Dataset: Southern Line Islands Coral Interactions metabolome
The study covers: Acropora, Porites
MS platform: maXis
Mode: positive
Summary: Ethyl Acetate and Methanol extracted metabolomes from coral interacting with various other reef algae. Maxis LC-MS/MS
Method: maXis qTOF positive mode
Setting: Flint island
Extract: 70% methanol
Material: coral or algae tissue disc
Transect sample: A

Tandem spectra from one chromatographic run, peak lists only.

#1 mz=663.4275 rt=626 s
123.0466 = 21 | 179.0696 = 20 | 233.1969 = 26 | 256.9573 = 21 | 279.1135 = 21 | 309.1689 = 24 | 321.1721 = 21 | 351.2319 = 21 | 373.2763 = 24 | 405.3017 = 21 | 423.3121 = 23 | 495.2631 = 29 | 518.3441 = 23 | 593.3344 = 22 | 601.4545 = 23 | 603.4564 = 21 | 661.4617 = 100 | 663.4230 = 64

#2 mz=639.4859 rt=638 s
177.0884 = 16 | 179.0670 = 13 | 198.0836 = 9 | 207.0652 = 34 | 225.0747 = 100 | 226.0820 = 18 | 226.9540 = 10 | 231.1741 = 8 | 243.0845 = 11 | 264.1249 = 15 | 283.2615 = 9 | 303.1866 = 8 | 308.9948 = 8 | 337.2419 = 14 | 501.4819 = 11 | 636.5386 = 9 | 637.3745 = 8 | 637.4282 = 8

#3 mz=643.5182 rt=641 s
161.0679 = 30 | 175.9512 = 28 | 177.0902 = 90 | 225.0789 = 38 | 226.9533 = 66 | 337.2357 = 91 | 338.2431 = 39 | 359.2973 = 29 | 371.1682 = 44 | 393.3267 = 29 | 417.3709 = 34 | 497.3734 = 33 | 585.5135 = 33 | 587.4829 = 29 | 641.4344 = 44 | 641.5446 = 100 | 641.5992 = 34 | 643.5229 = 99

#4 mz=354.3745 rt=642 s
98.0958 = 31 | 107.0847 = 30 | 111.0400 = 30 | 112.1123 = 32 | 121.0634 = 25 | 185.1239 = 33 | 222.0516 = 36 | 264.1701 = 30 | 277.1058 = 28 | 277.1422 = 26 | 284.2917 = 25 | 298.3115 = 25 | 312.3312 = 24 | 321.2617 = 27 | 337.3875 = 25 | 339.4195 = 32 | 348.2620 = 25 | 354.3729 = 100

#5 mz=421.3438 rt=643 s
123.0380 = 20 | 149.1158 = 19 | 165.0941 = 19 | 191.0657 = 27 | 195.0979 = 20 | 235.1313 = 36 | 252.1267 = 33 | 264.2057 = 23 | 277.2162 = 20 | 282.9075 = 18 | 305.2109 = 26 | 309.1667 = 31 | 330.1843 = 18 | 351.1741 = 19 | 363.1828 = 22 | 375.2098 = 18 | 419.2769 = 100 | 419.3582 = 21

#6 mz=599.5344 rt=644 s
117.0999 = 11 | 158.9646 = 20 | 184.2038 = 12 | 193.1055 = 12 | 226.9532 = 21 | 249.0812 = 12 | 261.1831 = 11 | 289.1075 = 12 | 367.9090 = 12 | 393.0590 = 12 | 403.6971 = 12 | 489.2742 = 12 | 555.4783 = 14 | 597.3102 = 13 | 597.4444 = 30 | 597.4877 = 22 | 597.5396 = 12 | 599.5366 = 100

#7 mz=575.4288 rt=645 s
137.1007 = 2 | 170.8044 = 2 | 199.0540 = 2 | 226.9555 = 3 | 271.2002 = 2 | 333.1707 = 2 | 351.1748 = 4 | 371.1668 = 2 | 430.7526 = 2 | 463.3039 = 16 | 464.3062 = 5 | 492.5381 = 2 | 517.4520 = 2 | 571.4887 = 3 | 572.5089 = 5 | 573.4405 = 4 | 573.4924 = 3 | 575.4283 = 100

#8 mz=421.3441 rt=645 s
123.0401 = 16 | 149.0258 = 23 | 172.1753 = 18 | 193.1233 = 16 | 207.1317 = 16 | 221.0530 = 16 | 221.1655 = 17 | 261.1153 = 16 | 266.1794 = 17 | 293.1353 = 16 | 293.1581 = 16 | 303.1971 = 17 | 329.1958 = 17 | 330.1984 = 16 | 373.2726 = 18 | 413.4120 = 15 | 419.2012 = 16 | 419.2768 = 100

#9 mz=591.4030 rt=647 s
173.9005 = 28 | 191.1782 = 27 | 265.1797 = 34 | 266.1272 = 26 | 282.1108 = 23 | 309.1661 = 37 | 320.8760 = 34 | 363.2922 = 30 | 415.3605 = 22 | 459.3124 = 23 | 477.3139 = 25 | 521.2435 = 22 | 529.4160 = 40 | 588.4308 = 29 | 588.5003 = 24 | 589.3109 = 37 | 589.3638 = 25 | 589.4521 = 100

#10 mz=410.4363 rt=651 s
109.0667 = 21 | 109.1062 = 25 | 130.1562 = 20 | 141.1274 = 22 | 158.1539 = 64 | 163.1483 = 21 | 170.1961 = 22 | 179.0723 = 22 | 221.1121 = 21 | 265.1768 = 21 | 266.2929 = 27 | 271.1378 = 19 | 295.1553 = 33 | 362.2233 = 21 | 369.1519 = 23 | 408.2283 = 23 | 408.4130 = 25 | 410.4361 = 100

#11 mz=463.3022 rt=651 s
129.0934 = 24 | 167.1060 = 26 | 205.0829 = 31 | 207.1373 = 30 | 207.1745 = 26 | 214.2177 = 22 | 262.8806 = 22 | 263.1416 = 22 | 329.1899 = 25 | 333.2577 = 24 | 373.2455 = 23 | 392.2419 = 24 | 448.3101 = 22 | 460.4191 = 22 | 461.2717 = 49 | 461.3227 = 22 | 461.3547 = 51 | 463.2990 = 100

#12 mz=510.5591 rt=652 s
123.1175 = 11 | 170.9840 = 10 | 227.0891 = 11 | 258.2802 = 19 | 281.2995 = 10 | 284.2960 = 19 | 285.3094 = 10 | 357.2032 = 10 | 396.4143 = 19 | 491.4866 = 10 | 492.5446 = 11 | 507.3231 = 14 | 507.5624 = 12 | 508.3169 = 16 | 508.3501 = 14 | 508.5489 = 44 | 508.5827 = 54 | 510.5616 = 100

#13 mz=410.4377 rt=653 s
102.0940 = 18 | 127.0753 = 25 | 158.1526 = 38 | 172.1675 = 25 | 185.1152 = 19 | 186.1863 = 28 | 187.1136 = 20 | 193.0847 = 24 | 227.1070 = 19 | 235.1264 = 18 | 236.1485 = 23 | 261.1508 = 34 | 294.9983 = 20 | 351.1576 = 19 | 353.1707 = 20 | 373.2343 = 22 | 408.2444 = 21 | 410.4355 = 100

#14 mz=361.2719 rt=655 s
105.0715 = 39 | 121.1005 = 41 | 158.9666 = 100 | 165.0875 = 54 | 166.1285 = 47 | 218.1947 = 42 | 221.1505 = 44 | 226.9491 = 53 | 229.2533 = 56 | 235.1338 = 58 | 275.1639 = 40 | 301.1901 = 39 | 303.1938 = 41 | 313.2079 = 48 | 342.2151 = 47 | 345.1934 = 40 | 359.2197 = 79 | 359.2500 = 57

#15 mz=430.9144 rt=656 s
88.9519 = 10 | 123.0400 = 15 | 158.9641 = 78 | 205.1285 = 11 | 219.0954 = 10 | 219.1720 = 11 | 226.9511 = 100 | 231.0984 = 11 | 234.0761 = 13 | 243.0708 = 10 | 247.2122 = 12 | 329.1105 = 12 | 363.2999 = 11 | 428.2321 = 14 | 428.4340 = 11 | 429.2659 = 22 | 429.3351 = 38 | 429.3759 = 12

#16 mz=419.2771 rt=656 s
156.0829 = 13 | 165.0580 = 14 | 191.0819 = 11 | 217.0439 = 11 | 229.1028 = 11 | 247.1715 = 13 | 263.1711 = 12 | 267.1575 = 12 | 273.1703 = 13 | 291.2464 = 11 | 293.2095 = 14 | 347.2669 = 12 | 359.2483 = 13 | 375.3205 = 14 | 417.2600 = 14 | 417.2755 = 19 | 417.2910 = 24 | 419.2743 = 100

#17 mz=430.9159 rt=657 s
90.9788 = 38 | 134.0380 = 26 | 151.1495 = 26 | 158.9640 = 100 | 177.0883 = 25 | 180.1045 = 27 | 221.1418 = 26 | 224.1025 = 28 | 226.9497 = 51 | 237.1097 = 28 | 305.0854 = 26 | 319.1957 = 44 | 328.2374 = 28 | 345.2723 = 34 | 365.2373 = 25 | 374.2399 = 27 | 376.2587 = 27 | 429.2930 = 78

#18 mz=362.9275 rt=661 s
109.0335 = 15 | 158.9650 = 100 | 165.0592 = 12 | 223.0965 = 20 | 226.9533 = 29 | 235.1370 = 13 | 241.0549 = 13 | 247.1345 = 13 | 251.0920 = 13 | 273.1669 = 13 | 301.1677 = 13 | 304.2410 = 13 | 305.2104 = 22 | 317.1790 = 13 | 343.1842 = 14 | 361.1961 = 60 | 361.2321 = 62 | 361.2703 = 77

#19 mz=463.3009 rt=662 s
107.9637 = 21 | 154.0630 = 22 | 158.9641 = 20 | 191.1011 = 23 | 210.0982 = 21 | 217.0878 = 21 | 263.1679 = 23 | 316.1483 = 21 | 320.2382 = 21 | 334.2831 = 22 | 335.2372 = 21 | 418.2699 = 24 | 443.3563 = 30 | 459.7775 = 24 | 461.2761 = 32 | 461.3245 = 62 | 461.3591 = 29 | 463.3024 = 100

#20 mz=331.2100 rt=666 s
55.0258 = 16 | 123.0841 = 18 | 161.0981 = 18 | 171.0827 = 11 | 178.9896 = 18 | 212.1457 = 13 | 221.0765 = 18 | 223.2600 = 13 | 233.1543 = 8 | 234.1826 = 26 | 255.1546 = 16 | 255.2278 = 13 | 268.2646 = 18 | 291.1104 = 16 | 292.1539 = 21 | 316.1942 = 9 | 329.1935 = 29 | 331.2094 = 100

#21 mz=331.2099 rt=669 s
63.0009 = 12 | 97.0655 = 12 | 114.0868 = 11 | 119.0895 = 23 | 123.1151 = 10 | 124.0488 = 10 | 137.0945 = 9 | 142.1578 = 11 | 152.0905 = 10 | 197.7699 = 14 | 219.0894 = 11 | 231.2164 = 14 | 237.1617 = 13 | 237.1985 = 14 | 273.1439 = 10 | 314.1696 = 16 | 329.1956 = 22 | 331.2095 = 100

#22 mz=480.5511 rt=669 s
123.0457 = 12 | 149.1350 = 15 | 187.9447 = 14 | 242.2863 = 11 | 253.1715 = 11 | 254.2837 = 17 | 263.1259 = 11 | 291.1954 = 11 | 313.2038 = 11 | 349.2004 = 11 | 351.1871 = 11 | 381.9512 = 11 | 443.3009 = 12 | 464.5134 = 13 | 476.3289 = 12 | 477.2534 = 11 | 478.3212 = 14 | 480.5499 = 100

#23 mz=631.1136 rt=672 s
226.9511 = 100 | 357.2249 = 15 | 362.9243 = 77 | 420.8789 = 15 | 430.9169 = 37 | 500.4165 = 20 | 521.2251 = 35 | 523.2231 = 24 | 582.6713 = 18 | 595.3508 = 15 | 627.4471 = 20 | 628.5263 = 17 | 628.9365 = 15 | 629.3143 = 19 | 629.3884 = 23 | 629.4327 = 31 | 629.5427 = 100 | 631.1147 = 96

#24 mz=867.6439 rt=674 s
193.0873 = 23 | 226.9522 = 100 | 276.9597 = 24 | 323.1132 = 38 | 329.1322 = 26 | 360.1467 = 24 | 366.1469 = 23 | 422.2154 = 28 | 429.3408 = 23 | 436.2888 = 28 | 450.8675 = 31 | 463.1938 = 26 | 492.2761 = 27 | 494.5624 = 45 | 523.6229 = 26 | 583.8829 = 23 | 863.6753 = 24 | 867.6501 = 79

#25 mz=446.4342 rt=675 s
107.9724 = 90 | 122.0991 = 68 | 163.1738 = 68 | 174.9441 = 71 | 177.0167 = 97 | 190.1613 = 68 | 207.1001 = 68 | 247.8448 = 81 | 277.1784 = 81 | 287.1408 = 87 | 306.2057 = 71 | 335.2995 = 76 | 345.2011 = 68 | 347.1111 = 79 | 361.3034 = 71 | 387.3130 = 79 | 399.2318 = 100 | 407.2434 = 84

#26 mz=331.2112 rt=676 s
91.0554 = 21 | 173.1350 = 16 | 184.1117 = 10 | 185.1218 = 17 | 196.0607 = 6 | 240.2645 = 4 | 288.2008 = 14 | 314.1521 = 12 | 331.2080 = 100

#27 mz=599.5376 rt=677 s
101.9392 = 17 | 193.0929 = 13 | 195.0894 = 14 | 226.9566 = 14 | 258.1936 = 14 | 343.1513 = 13 | 403.3180 = 14 | 407.1552 = 14 | 494.5639 = 17 | 522.5944 = 16 | 555.4636 = 17 | 564.8186 = 14 | 596.3796 = 18 | 597.2956 = 16 | 597.3537 = 13 | 597.4446 = 27 | 597.5193 = 61 | 599.5355 = 100

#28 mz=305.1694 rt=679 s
138.0916 = 67 | 162.1281 = 63 | 176.1573 = 88 | 199.1187 = 38 | 210.1359 = 63 | 215.1248 = 52 | 219.0867 = 92 | 239.8546 = 48 | 246.1808 = 94 | 249.1093 = 69 | 265.1349 = 54 | 303.1453 = 100

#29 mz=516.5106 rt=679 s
109.0689 = 71 | 158.9687 = 68 | 175.0364 = 62 | 226.9557 = 66 | 271.1552 = 64 | 275.1643 = 70 | 277.1488 = 66 | 291.1991 = 64 | 305.2086 = 71 | 361.2772 = 62 | 387.2717 = 64 | 447.3401 = 74 | 451.2441 = 97 | 455.3927 = 75 | 484.2810 = 64 | 513.4319 = 95 | 513.5659 = 100 | 514.5276 = 74

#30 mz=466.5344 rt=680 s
109.1062 = 9 | 143.1086 = 9 | 201.1091 = 10 | 235.1381 = 9 | 239.1243 = 9 | 246.1088 = 9 | 263.1614 = 9 | 271.3246 = 8 | 272.7789 = 9 | 296.1615 = 9 | 323.1476 = 9 | 343.1990 = 10 | 347.2965 = 11 | 351.1423 = 9 | 388.2433 = 9 | 463.3042 = 12 | 464.3079 = 26 | 466.5340 = 100
